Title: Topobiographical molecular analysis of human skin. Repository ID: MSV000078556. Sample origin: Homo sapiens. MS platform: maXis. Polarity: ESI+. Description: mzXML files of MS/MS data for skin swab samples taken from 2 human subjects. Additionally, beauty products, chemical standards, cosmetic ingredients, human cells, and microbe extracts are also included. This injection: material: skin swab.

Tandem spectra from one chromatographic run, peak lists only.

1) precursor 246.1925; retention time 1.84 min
204.128 ... 443
188.071 ... 623
187.097 ... 1000
181.013 ... 443
175.010 ... 377
140.056 ... 394
135.119 ... 377
135.087 ... 426
107.052 ... 377
103.074 ... 410

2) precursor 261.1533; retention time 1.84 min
240.165 ... 439
233.073 ... 439
229.107 ... 544
223.051 ... 526
203.121 ... 509
188.071 ... 1000
177.091 ... 456
116.047 ... 491
115.084 ... 597
76.008 ... 439

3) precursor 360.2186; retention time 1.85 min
234.952 ... 57
221.107 ... 49
193.151 ... 49
191.075 ... 70
164.079 ... 143
163.075 ... 1000
149.060 ... 49
107.011 ... 49
105.034 ... 245
99.007 ... 49

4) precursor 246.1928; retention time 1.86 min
227.096 ... 267
189.105 ... 278
187.096 ... 1000
187.008 ... 278
167.106 ... 278
147.083 ... 255
144.099 ... 255
143.046 ... 244
142.934 ... 267
133.070 ... 278

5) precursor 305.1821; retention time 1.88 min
285.276 ... 691
283.022 ... 595
247.056 ... 595
235.050 ... 595
204.012 ... 619
150.064 ... 619
137.084 ... 643
137.059 ... 1000
122.039 ... 643
95.048 ... 857

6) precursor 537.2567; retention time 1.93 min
526.914 ... 90
458.196 ... 97
433.899 ... 104
338.104 ... 225
337.104 ... 1000
263.081 ... 107
225.110 ... 131
207.062 ... 90
199.070 ... 90
139.131 ... 104

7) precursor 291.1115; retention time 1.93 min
231.062 ... 109
207.066 ... 276
181.050 ... 138
165.056 ... 164
147.047 ... 179
140.045 ... 226
139.038 ... 1000
124.052 ... 141
123.045 ... 709
105.034 ... 164

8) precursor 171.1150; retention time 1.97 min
169.050 ... 733
153.091 ... 392
151.079 ... 363
142.060 ... 237
141.055 ... 1000
137.105 ... 207
132.002 ... 244
125.060 ... 259
112.051 ... 230
109.026 ... 407

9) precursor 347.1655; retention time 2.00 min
186.083 ... 112
185.081 ... 1000
171.095 ... 106
170.055 ... 95
163.076 ... 109
154.062 ... 172
153.054 ... 186
139.038 ... 149
127.037 ... 103
125.058 ... 255

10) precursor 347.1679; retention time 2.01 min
347.171 ... 124
199.182 ... 98
186.083 ... 114
185.081 ... 1000
163.076 ... 158
155.063 ... 101
154.063 ... 189
153.057 ... 264
139.041 ... 127
125.059 ... 246

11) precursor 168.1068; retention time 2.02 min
150.121 ... 217
149.976 ... 196
149.118 ... 1000
141.055 ... 567
139.074 ... 175
131.107 ... 304
125.057 ... 206
121.050 ... 299
111.006 ... 402
93.033 ... 139

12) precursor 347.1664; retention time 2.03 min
287.097 ... 94
205.097 ... 135
193.048 ... 157
186.083 ... 257
185.081 ... 1000
154.061 ... 182
153.055 ... 345
139.037 ... 188
125.060 ... 310
95.011 ... 213

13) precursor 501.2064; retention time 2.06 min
498.153 ... 769
464.422 ... 744
400.186 ... 641
355.100 ... 1000
333.693 ... 666
230.069 ... 692
168.084 ... 769
165.038 ... 718
137.058 ... 897
125.066 ... 641

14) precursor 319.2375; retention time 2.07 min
225.075 ... 33
209.080 ... 32
197.079 ... 40
194.052 ... 33
172.103 ... 112
171.099 ... 1000
150.059 ... 42

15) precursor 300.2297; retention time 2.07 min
284.181 ... 129
283.176 ... 233
273.109 ... 181
193.079 ... 129
185.084 ... 120
177.111 ... 225
137.060 ... 1000
133.087 ... 265
103.058 ... 112
94.046 ... 120

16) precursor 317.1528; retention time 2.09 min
281.102 ... 51
263.091 ... 75
227.090 ... 59
197.077 ... 87
182.055 ... 38
172.104 ... 62
171.099 ... 1000
150.064 ... 35
149.060 ... 488
105.033 ... 100

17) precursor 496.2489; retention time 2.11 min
347.126 ... 155
317.123 ... 149
281.103 ... 115
227.091 ... 192
209.081 ... 177
186.080 ... 146
185.080 ... 1000
154.057 ... 149
153.054 ... 111
125.059 ... 130

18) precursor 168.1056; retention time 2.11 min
166.090 ... 217
163.797 ... 133
152.128 ... 138
150.124 ... 335
149.117 ... 1000
133.020 ... 143
131.104 ... 532
117.091 ... 217
105.032 ... 163
104.060 ... 138

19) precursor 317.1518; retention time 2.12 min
281.103 ... 86
251.089 ... 56
227.090 ... 90
209.084 ... 123
194.058 ... 98
172.100 ... 87
171.099 ... 1000
150.061 ... 59
149.060 ... 451
105.034 ... 198

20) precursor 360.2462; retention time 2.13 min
201.126 ... 61
183.114 ... 75
181.049 ... 84
167.070 ... 119
165.079 ... 63
164.080 ... 117
163.113 ... 79
163.075 ... 1000
132.103 ... 75
105.033 ... 243

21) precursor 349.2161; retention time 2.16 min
187.086 ... 53
186.084 ... 222
185.081 ... 1000
155.032 ... 43
154.060 ... 55
153.053 ... 145
139.039 ... 69
127.039 ... 37
125.060 ... 122
110.037 ... 45

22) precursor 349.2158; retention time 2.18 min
186.083 ... 106
185.081 ... 1000
155.034 ... 31
154.062 ... 70
153.055 ... 101
139.038 ... 60
125.059 ... 117
111.042 ... 33

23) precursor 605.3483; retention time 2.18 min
603.322 ... 718
602.302 ... 1000
599.291 ... 746
598.945 ... 662
366.134 ... 592
365.134 ... 1000
337.103 ... 929
182.078 ... 592
145.060 ... 859
117.070 ... 577

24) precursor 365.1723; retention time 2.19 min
363.158 ... 1000
328.722 ... 191
262.136 ... 191
254.056 ... 199
230.105 ... 213
192.102 ... 221
167.073 ... 360
158.086 ... 206
123.045 ... 353
116.074 ... 191

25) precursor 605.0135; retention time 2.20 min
598.953 ... 424
589.278 ... 241
559.261 ... 241
512.246 ... 267
422.711 ... 241
366.135 ... 393
365.136 ... 1000
341.160 ... 241
199.119 ... 246
182.084 ... 382

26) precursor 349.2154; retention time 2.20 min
195.048 ... 186
188.103 ... 174
186.084 ... 169
185.081 ... 1000
161.106 ... 128
155.069 ... 161
154.060 ... 182
153.054 ... 297
127.036 ... 153
125.058 ... 397

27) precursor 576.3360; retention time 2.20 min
569.943 ... 244
554.975 ... 252
529.239 ... 301
512.236 ... 268
480.245 ... 228
470.720 ... 252
438.695 ... 244
366.148 ... 504
365.135 ... 1000
337.106 ... 716

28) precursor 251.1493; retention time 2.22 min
249.096 ... 524
219.058 ... 1000
213.026 ... 524
211.060 ... 666
191.106 ... 571
184.056 ... 619
171.095 ... 524
168.066 ... 524
133.084 ... 643
120.083 ... 905

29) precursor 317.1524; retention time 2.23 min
281.102 ... 351
263.093 ... 340
251.091 ... 301
209.080 ... 503
197.082 ... 403
194.056 ... 511
182.057 ... 243
150.062 ... 287
149.060 ... 1000
105.034 ... 406

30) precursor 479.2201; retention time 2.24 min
317.123 ... 245
293.100 ... 221
281.103 ... 613
227.092 ... 1000
209.081 ... 503
197.082 ... 221
194.057 ... 406
185.080 ... 689
182.059 ... 226
178.062 ... 242

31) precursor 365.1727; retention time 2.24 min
363.162 ... 887
362.748 ... 261
273.108 ... 235
268.070 ... 226
243.098 ... 270
231.092 ... 226
184.107 ... 235
167.069 ... 1000
151.035 ... 330
135.041 ... 270

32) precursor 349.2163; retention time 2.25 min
311.130 ... 152
259.068 ... 119
253.089 ... 116
219.013 ... 113
211.074 ... 177
188.110 ... 122
186.084 ... 122
185.081 ... 1000
153.054 ... 232
125.059 ... 113

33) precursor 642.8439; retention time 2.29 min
601.595 ... 479
556.625 ... 449
450.171 ... 710
365.131 ... 1000
329.149 ... 841
282.117 ... 609
185.076 ... 479
184.072 ... 507
159.095 ... 479
145.089 ... 420

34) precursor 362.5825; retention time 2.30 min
360.207 ... 85
343.207 ... 75
343.152 ... 169
305.157 ... 203
181.125 ... 72
164.077 ... 179
163.076 ... 1000
143.116 ... 85
106.034 ... 82
105.033 ... 251

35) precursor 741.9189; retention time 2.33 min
587.286 ... 549
484.756 ... 569
482.976 ... 608
480.262 ... 569
411.193 ... 647
391.169 ... 529
382.152 ... 1000
365.147 ... 823
207.139 ... 569
136.078 ... 529

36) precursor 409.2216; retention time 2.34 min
391.170 ... 650
373.881 ... 750
352.167 ... 650
268.076 ... 750
250.072 ... 1000
230.136 ... 875
183.076 ... 700
160.075 ... 600
136.066 ... 625
106.073 ... 600

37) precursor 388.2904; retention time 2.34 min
373.229 ... 61
372.230 ... 187
371.228 ... 1000
327.202 ... 69
221.137 ... 82
207.138 ... 137
189.129 ... 51
177.113 ... 306
133.087 ... 266
123.081 ... 54

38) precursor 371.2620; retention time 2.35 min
327.198 ... 110
283.175 ... 193
265.161 ... 93
239.141 ... 137
178.118 ... 90
177.111 ... 512
136.079 ... 102
134.090 ... 90
133.086 ... 1000
131.066 ... 115

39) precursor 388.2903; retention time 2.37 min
372.233 ... 232
371.228 ... 1000
283.176 ... 129
265.165 ... 79
221.138 ... 126
208.141 ... 75
207.138 ... 226
189.126 ... 97
177.111 ... 249
133.086 ... 349

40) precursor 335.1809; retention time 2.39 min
333.146 ... 425
306.220 ... 225
165.069 ... 217
150.063 ... 308
149.058 ... 1000
143.094 ... 250
139.055 ... 250
120.079 ... 333
105.034 ... 283
102.092 ... 217

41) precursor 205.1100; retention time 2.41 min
189.041 ... 638
187.095 ... 510
183.084 ... 510
163.030 ... 1000
149.097 ... 744
145.019 ... 893
139.049 ... 510
129.076 ... 532
100.992 ... 808
99.046 ... 489

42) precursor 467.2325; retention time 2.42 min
465.243 ... 903
424.245 ... 806
382.955 ... 838
378.200 ... 871
357.098 ... 903
326.114 ... 838
279.209 ... 871
208.090 ... 1000
195.117 ... 806
126.979 ... 774

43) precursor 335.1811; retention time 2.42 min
305.010 ... 568
301.010 ... 545
207.102 ... 545
165.089 ... 522
151.069 ... 909
150.063 ... 772
149.056 ... 1000
141.067 ... 545
127.078 ... 545
121.061 ... 614

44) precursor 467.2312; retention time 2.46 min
448.205 ... 608
295.161 ... 717
268.158 ... 934
267.133 ... 1000
266.144 ... 717
237.002 ... 565
155.037 ... 587
133.059 ... 587
122.034 ... 565
105.074 ... 608

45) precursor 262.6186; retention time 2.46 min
261.110 ... 1000
260.184 ... 301
253.083 ... 172
252.091 ... 172
251.087 ... 534
245.122 ... 196
245.082 ... 203
236.084 ... 172
119.085 ... 344
105.069 ... 245

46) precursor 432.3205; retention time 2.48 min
417.264 ... 42
416.256 ... 241
415.254 ... 1000
371.228 ... 62
327.199 ... 59
265.168 ... 68
221.138 ... 160
177.113 ... 311
134.091 ... 44
133.086 ... 345

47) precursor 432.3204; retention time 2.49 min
417.259 ... 50
416.258 ... 210
415.253 ... 1000
371.227 ... 48
327.201 ... 41
309.190 ... 40
265.163 ... 57
221.140 ... 96
177.112 ... 198
133.086 ... 237

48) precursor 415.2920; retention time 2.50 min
371.227 ... 90
327.200 ... 108
283.171 ... 93
253.106 ... 87
223.106 ... 85
221.139 ... 206
178.114 ... 134
177.112 ... 532
134.088 ... 93
133.088 ... 1000

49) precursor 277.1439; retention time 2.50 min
260.189 ... 231
232.118 ... 141
231.112 ... 568
223.127 ... 141
167.089 ... 150
166.087 ... 1000
159.038 ... 150
136.060 ... 167
120.079 ... 573
103.054 ... 137

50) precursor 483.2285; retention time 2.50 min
481.230 ... 404
316.125 ... 374
315.124 ... 869
308.161 ... 283
285.105 ... 313
271.095 ... 364
222.066 ... 283
204.083 ... 273
183.105 ... 293
137.059 ... 1000

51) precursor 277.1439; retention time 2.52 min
257.245 ... 102
232.117 ... 96
231.115 ... 323
223.129 ... 111
189.060 ... 126
186.087 ... 159
167.093 ... 156
166.086 ... 746
120.080 ... 1000
103.055 ... 126

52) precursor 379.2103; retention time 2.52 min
377.174 ... 1000
347.070 ... 823
235.119 ... 706
228.199 ... 706
206.087 ... 912
202.126 ... 823
178.074 ... 706
168.076 ... 795
157.994 ... 706
116.073 ... 736

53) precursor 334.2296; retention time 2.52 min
332.207 ... 116
247.164 ... 279
201.124 ... 167
175.076 ... 228
173.126 ... 160
160.131 ... 476
150.062 ... 231
149.060 ... 1000
147.077 ... 160
105.033 ... 326

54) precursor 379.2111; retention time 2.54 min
377.180 ... 1000
361.159 ... 467
322.722 ... 484
297.179 ... 500
211.173 ... 450
193.140 ... 484
191.095 ... 400
141.075 ... 434
139.074 ... 400
137.061 ... 400

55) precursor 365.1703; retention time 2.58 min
363.199 ... 1000
345.138 ... 301
287.010 ... 159
247.049 ... 153
243.100 ... 270
234.119 ... 564
202.125 ... 153
193.131 ... 166
175.027 ... 251
137.056 ... 166

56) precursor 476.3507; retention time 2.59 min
461.285 ... 75
460.283 ... 250
459.279 ... 1000
371.228 ... 71
353.212 ... 60
309.190 ... 59
265.164 ... 63
221.138 ... 128
177.111 ... 227
133.086 ... 266

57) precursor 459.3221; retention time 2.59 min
415.251 ... 231
371.229 ... 164
327.200 ... 123
309.190 ... 188
265.164 ... 139
221.137 ... 300
178.118 ... 105
177.113 ... 689
135.085 ... 102
133.086 ... 1000

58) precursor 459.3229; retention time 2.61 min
415.251 ... 163
327.203 ... 122
309.190 ... 97
239.146 ... 86
221.139 ... 273
178.118 ... 102
177.111 ... 892
175.096 ... 93
133.086 ... 1000
131.071 ... 84

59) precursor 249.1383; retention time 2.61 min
247.144 ... 471
233.069 ... 1000
187.076 ... 483
181.037 ... 553
171.086 ... 541
170.077 ... 553
161.057 ... 447
159.079 ... 600
141.069 ... 671
129.071 ... 412

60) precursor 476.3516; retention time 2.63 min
461.285 ... 49
460.284 ... 214
459.281 ... 1000
415.255 ... 57
371.228 ... 31
265.166 ... 53
221.139 ... 64
177.113 ... 215
133.086 ... 230

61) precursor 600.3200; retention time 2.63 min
365.133 ... 56
268.128 ... 87
267.121 ... 491
251.128 ... 65
250.114 ... 106
249.112 ... 1000
199.073 ... 51
189.091 ... 71
171.081 ... 55
157.072 ... 53

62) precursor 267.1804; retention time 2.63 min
250.115 ... 155
249.112 ... 1000
221.115 ... 77
219.102 ... 63
189.090 ... 51
187.075 ... 77
159.078 ... 57
131.086 ... 51
128.061 ... 49
115.054 ... 115

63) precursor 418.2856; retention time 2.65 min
366.195 ... 199
365.199 ... 1000
277.146 ... 156
235.098 ... 358
191.075 ... 254
189.096 ... 214
148.048 ... 153
147.047 ... 743
145.067 ... 223
99.029 ... 122

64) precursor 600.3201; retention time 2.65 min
365.137 ... 66
268.126 ... 116
267.123 ... 474
251.126 ... 70
250.114 ... 238
249.113 ... 1000
221.075 ... 93
204.077 ... 89
187.077 ... 65
159.080 ... 109

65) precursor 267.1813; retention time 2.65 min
265.139 ... 88
250.114 ... 180
249.112 ... 1000
219.101 ... 59
187.074 ... 58
159.079 ... 56
141.070 ... 90
129.070 ... 77
128.062 ... 67
115.054 ... 86

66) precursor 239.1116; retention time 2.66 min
233.073 ... 589
219.099 ... 964
210.154 ... 464
174.062 ... 446
167.106 ... 482
163.075 ... 1000
153.087 ... 464
145.070 ... 482
109.065 ... 839
105.032 ... 875

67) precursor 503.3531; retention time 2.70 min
459.279 ... 137
371.228 ... 171
353.211 ... 103
309.190 ... 130
265.165 ... 167
221.138 ... 339
178.114 ... 147
177.113 ... 893
175.097 ... 187
133.086 ... 1000

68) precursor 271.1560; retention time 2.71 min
251.081 ... 435
233.072 ... 772
232.754 ... 402
220.035 ... 348
207.054 ... 1000
189.046 ... 446
183.076 ... 544
174.072 ... 620
163.031 ... 435
125.095 ... 522

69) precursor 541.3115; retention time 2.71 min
538.292 ... 167
492.689 ... 167
449.163 ... 244
365.135 ... 387
343.117 ... 208
280.153 ... 173
222.131 ... 179
199.061 ... 191
181.049 ... 1000
153.056 ... 226

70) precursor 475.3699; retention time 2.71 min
382.126 ... 794
353.145 ... 765
331.141 ... 1000
268.152 ... 735
262.040 ... 735
260.167 ... 882
214.113 ... 735
209.081 ... 882
163.081 ... 794
114.103 ... 735

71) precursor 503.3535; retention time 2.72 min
459.283 ... 135
415.252 ... 103
309.190 ... 104
283.174 ... 95
266.165 ... 77
265.165 ... 223
221.138 ... 213
178.115 ... 83
177.112 ... 750
133.086 ... 1000

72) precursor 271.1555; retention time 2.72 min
255.142 ... 456
253.120 ... 1000
231.053 ... 500
196.088 ... 456
189.044 ... 867
163.027 ... 647
161.060 ... 618
149.094 ... 559
141.090 ... 471
123.115 ... 603

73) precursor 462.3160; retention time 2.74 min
410.233 ... 280
409.224 ... 1000
367.178 ... 264
279.126 ... 241
235.101 ... 254
191.072 ... 378
189.091 ... 161
147.046 ... 935
145.068 ... 225
99.025 ... 166

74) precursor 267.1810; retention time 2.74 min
265.143 ... 1000
265.104 ... 430
247.134 ... 150
214.031 ... 130
209.049 ... 135
193.085 ... 130
191.108 ... 145
171.129 ... 150
161.131 ... 135
151.997 ... 135

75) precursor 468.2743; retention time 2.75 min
373.121 ... 641
348.147 ... 641
313.098 ... 693
272.144 ... 641
222.126 ... 693
199.011 ... 872
191.086 ... 1000
164.982 ... 641
147.091 ... 667
99.043 ... 641

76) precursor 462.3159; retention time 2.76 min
410.224 ... 263
409.227 ... 1000
367.177 ... 151
279.126 ... 193
235.098 ... 197
233.079 ... 137
191.073 ... 407
189.086 ... 140
147.048 ... 793
145.067 ... 291

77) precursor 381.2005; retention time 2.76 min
364.158 ... 246
363.156 ... 1000
341.220 ... 144
333.130 ... 160
319.126 ... 160
212.101 ... 144
207.064 ... 283
135.122 ... 144
121.039 ... 326
99.045 ... 251

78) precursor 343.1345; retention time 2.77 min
325.092 ... 113
213.161 ... 40
199.060 ... 93
185.164 ... 52
182.052 ... 107
181.050 ... 1000
164.078 ... 67
163.075 ... 652
145.050 ... 42
105.033 ... 228

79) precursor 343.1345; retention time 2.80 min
341.195 ... 66
325.091 ... 183
207.107 ... 60
181.049 ... 1000
164.082 ... 63
163.075 ... 964
153.055 ... 117
123.006 ... 64
109.030 ... 69
105.033 ... 307

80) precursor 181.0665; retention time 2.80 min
153.056 ... 896
151.074 ... 583
150.062 ... 521
141.058 ... 563
125.060 ... 542
113.965 ... 771
112.048 ... 688
97.971 ... 604
97.948 ... 500
95.013 ... 1000

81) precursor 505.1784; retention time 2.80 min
502.126 ... 857
477.129 ... 738
337.097 ... 1000
324.063 ... 643
271.086 ... 619
227.122 ... 643
205.088 ... 619
175.144 ... 643
162.028 ... 643
148.044 ... 643

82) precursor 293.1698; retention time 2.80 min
285.158 ... 597
277.092 ... 1000
274.172 ... 529
271.130 ... 471
259.084 ... 402
233.070 ... 1000
227.104 ... 414
189.045 ... 885
174.073 ... 494
145.017 ... 414

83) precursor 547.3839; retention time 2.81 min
415.250 ... 152
353.220 ... 214
337.104 ... 208
283.173 ... 247
265.166 ... 149
221.138 ... 655
177.111 ... 833
134.089 ... 179
133.086 ... 1000
131.070 ... 170

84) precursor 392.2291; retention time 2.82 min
273.111 ... 108
261.154 ... 256
260.150 ... 1000
249.057 ... 90
189.060 ... 142
173.061 ... 93
172.061 ... 96
161.070 ... 128
160.061 ... 160
107.083 ... 84

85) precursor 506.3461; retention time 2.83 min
455.257 ... 180
454.253 ... 312
453.251 ... 1000
411.205 ... 209
279.126 ... 210
235.100 ... 242
191.074 ... 305
147.047 ... 616
145.068 ... 148
103.020 ... 151

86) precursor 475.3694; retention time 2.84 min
376.160 ... 829
375.135 ... 707
351.052 ... 659
345.150 ... 805
343.101 ... 829
277.981 ... 707
237.102 ... 659
215.036 ... 756
148.073 ... 610
137.056 ... 1000

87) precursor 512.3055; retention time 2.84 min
352.103 ... 170
343.102 ... 294
342.095 ... 176
267.154 ... 471
230.071 ... 157
182.055 ... 170
181.051 ... 1000
151.038 ... 150
135.048 ... 150
134.038 ... 150

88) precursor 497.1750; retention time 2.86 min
343.106 ... 183
337.107 ... 873
325.089 ... 251
303.087 ... 154
199.059 ... 303
182.055 ... 202
181.050 ... 1000
167.072 ... 169
153.053 ... 183
140.048 ... 157

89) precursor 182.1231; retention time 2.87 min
164.136 ... 140
163.133 ... 1000
154.074 ... 61
129.021 ... 43
111.011 ... 38
107.070 ... 138

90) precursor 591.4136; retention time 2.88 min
503.300 ... 104
353.217 ... 157
309.188 ... 261
265.163 ... 242
221.139 ... 480
178.113 ... 139
177.112 ... 892
134.089 ... 126
133.086 ... 1000
131.071 ... 109

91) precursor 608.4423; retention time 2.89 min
593.362 ... 138
592.363 ... 304
591.359 ... 1000
353.220 ... 73
327.198 ... 69
309.190 ... 81
267.155 ... 92
221.137 ... 94
177.112 ... 112
133.086 ... 140

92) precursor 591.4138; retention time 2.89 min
547.327 ... 278
309.188 ... 269
266.169 ... 224
265.163 ... 583
221.139 ... 691
219.127 ... 305
178.115 ... 233
177.112 ... 955
134.087 ... 238
133.086 ... 1000

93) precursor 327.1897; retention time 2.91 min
325.199 ... 240
295.138 ... 179
263.108 ... 171
163.133 ... 1000
163.077 ... 418
137.060 ... 468
133.064 ... 278
122.034 ... 179
107.070 ... 266
103.055 ... 163

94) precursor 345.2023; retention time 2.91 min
191.034 ... 61
186.118 ... 47
185.114 ... 1000
181.050 ... 41
164.078 ... 90
163.076 ... 404
137.059 ... 170
122.036 ... 84
106.036 ... 44
105.034 ... 236

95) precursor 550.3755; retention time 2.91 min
547.214 ... 165
498.280 ... 253
497.277 ... 1000
455.226 ... 157
267.159 ... 134
235.099 ... 299
191.075 ... 150
147.047 ... 570
117.037 ... 124
103.021 ... 147

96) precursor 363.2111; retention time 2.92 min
345.193 ... 507
245.101 ... 552
193.153 ... 522
183.137 ... 478
182.108 ... 388
167.075 ... 582
165.061 ... 388
164.075 ... 507
163.075 ... 731
137.060 ... 1000

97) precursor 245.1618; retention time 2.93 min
237.101 ... 130
227.129 ... 692
190.117 ... 133
189.112 ... 884
171.101 ... 1000
153.093 ... 153
135.082 ... 170
125.096 ... 987
107.086 ... 223
97.103 ... 266

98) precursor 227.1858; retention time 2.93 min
209.154 ... 1000
191.143 ... 572
152.114 ... 178
151.112 ... 539
127.110 ... 693
127.076 ... 174
125.096 ... 446
123.080 ... 354
109.101 ... 489
107.086 ... 213

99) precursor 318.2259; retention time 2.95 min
265.164 ... 180
243.150 ... 155
221.139 ... 607
199.126 ... 473
177.111 ... 993
167.032 ... 273
155.099 ... 652
151.098 ... 151
133.086 ... 1000
124.080 ... 221

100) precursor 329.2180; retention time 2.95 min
319.197 ... 318
318.695 ... 597
318.197 ... 518
210.116 ... 313
188.102 ... 396
177.113 ... 403
166.089 ... 398
149.059 ... 537
144.076 ... 333
133.085 ... 1000

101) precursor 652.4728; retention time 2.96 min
637.390 ... 89
636.390 ... 335
635.385 ... 1000
338.108 ... 80
337.104 ... 303
309.193 ... 81
265.164 ... 105
221.139 ... 125
177.111 ... 137
133.086 ... 202

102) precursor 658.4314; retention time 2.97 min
656.297 ... 718
638.376 ... 949
470.780 ... 821
355.172 ... 692
336.211 ... 667
319.118 ... 1000
297.025 ... 692
271.092 ... 769
223.060 ... 769
149.050 ... 692

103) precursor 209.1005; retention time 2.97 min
191.071 ... 727
178.055 ... 252
177.056 ... 1000
149.059 ... 867
147.043 ... 201
145.027 ... 259
131.050 ... 219
118.039 ... 241
107.047 ... 209
105.033 ... 252

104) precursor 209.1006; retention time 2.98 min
191.071 ... 752
181.086 ... 188
178.058 ... 170
177.054 ... 1000
159.048 ... 99
153.054 ... 181
149.059 ... 488
147.044 ... 135
145.027 ... 195
121.064 ... 181

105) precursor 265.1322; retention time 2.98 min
217.086 ... 663
209.117 ... 157
205.085 ... 1000
203.073 ... 353
190.062 ... 342
173.060 ... 726
145.064 ... 358
144.056 ... 172
115.053 ... 465
102.047 ... 238

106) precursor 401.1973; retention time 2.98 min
383.147 ... 1000
371.149 ... 238
351.122 ... 419
339.119 ... 242
291.101 ... 242
272.154 ... 269
247.097 ... 349
217.085 ... 762
205.084 ... 325
167.071 ... 379

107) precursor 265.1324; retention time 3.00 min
235.097 ... 191
217.085 ... 397
209.117 ... 149
206.089 ... 242
205.086 ... 1000
203.071 ... 144
190.062 ... 363
173.059 ... 752
145.065 ... 242
115.054 ... 449

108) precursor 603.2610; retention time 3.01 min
601.200 ... 528
426.196 ... 494
415.160 ... 640
365.132 ... 472
307.161 ... 460
235.100 ... 652
205.087 ... 1000
197.081 ... 449
190.065 ... 416
173.062 ... 449

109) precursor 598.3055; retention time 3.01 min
402.162 ... 260
401.159 ... 479
266.113 ... 174
265.107 ... 1000
235.097 ... 396
217.087 ... 145
205.086 ... 530
190.062 ... 228
180.085 ... 190
167.071 ... 177

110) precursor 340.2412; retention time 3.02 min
338.105 ... 197
265.165 ... 210
243.152 ... 393
221.138 ... 534
199.125 ... 654
177.112 ... 895
163.075 ... 689
155.099 ... 612
133.086 ... 1000
105.033 ... 136

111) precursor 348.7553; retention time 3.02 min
340.710 ... 340
340.209 ... 1000
243.152 ... 158
221.139 ... 250
210.117 ... 112
188.103 ... 155
177.112 ... 326
166.089 ... 146
155.099 ... 127
133.086 ... 312

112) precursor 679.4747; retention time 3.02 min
529.322 ... 203
397.242 ... 277
371.223 ... 218
366.136 ... 208
365.136 ... 1000
337.106 ... 485
265.162 ... 246
221.139 ... 460
177.112 ... 670
133.087 ... 723

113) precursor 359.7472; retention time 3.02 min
352.201 ... 124
351.701 ... 384
351.201 ... 1000
348.721 ... 107
340.710 ... 193
340.207 ... 454
164.078 ... 112
163.075 ... 535
133.087 ... 137
105.034 ... 190

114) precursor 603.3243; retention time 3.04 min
433.178 ... 145
416.170 ... 209
415.164 ... 1000
365.136 ... 204
263.080 ... 306
245.069 ... 357
228.056 ... 94
227.059 ... 245
209.046 ... 204
205.086 ... 94

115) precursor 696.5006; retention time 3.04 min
694.039 ... 356
679.408 ... 1000
616.585 ... 322
524.652 ... 345
510.169 ... 322
409.220 ... 437
341.125 ... 437
237.145 ... 322
177.111 ... 471
133.086 ... 551

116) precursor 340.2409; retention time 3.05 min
338.107 ... 496
305.176 ... 104
303.159 ... 107
243.150 ... 102
185.113 ... 131
181.046 ... 99
163.075 ... 1000
137.054 ... 93
121.103 ... 116
105.032 ... 463

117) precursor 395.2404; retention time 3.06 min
393.191 ... 1000
370.674 ... 362
357.233 ... 377
319.114 ... 391
313.098 ... 391
233.075 ... 464
215.097 ... 377
185.115 ... 348
175.036 ... 493
151.001 ... 348

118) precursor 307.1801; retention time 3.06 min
305.129 ... 1000
291.144 ... 463
271.143 ... 552
247.080 ... 656
243.122 ... 418
220.109 ... 403
201.097 ... 373
187.130 ... 403
125.058 ... 373
107.058 ... 373
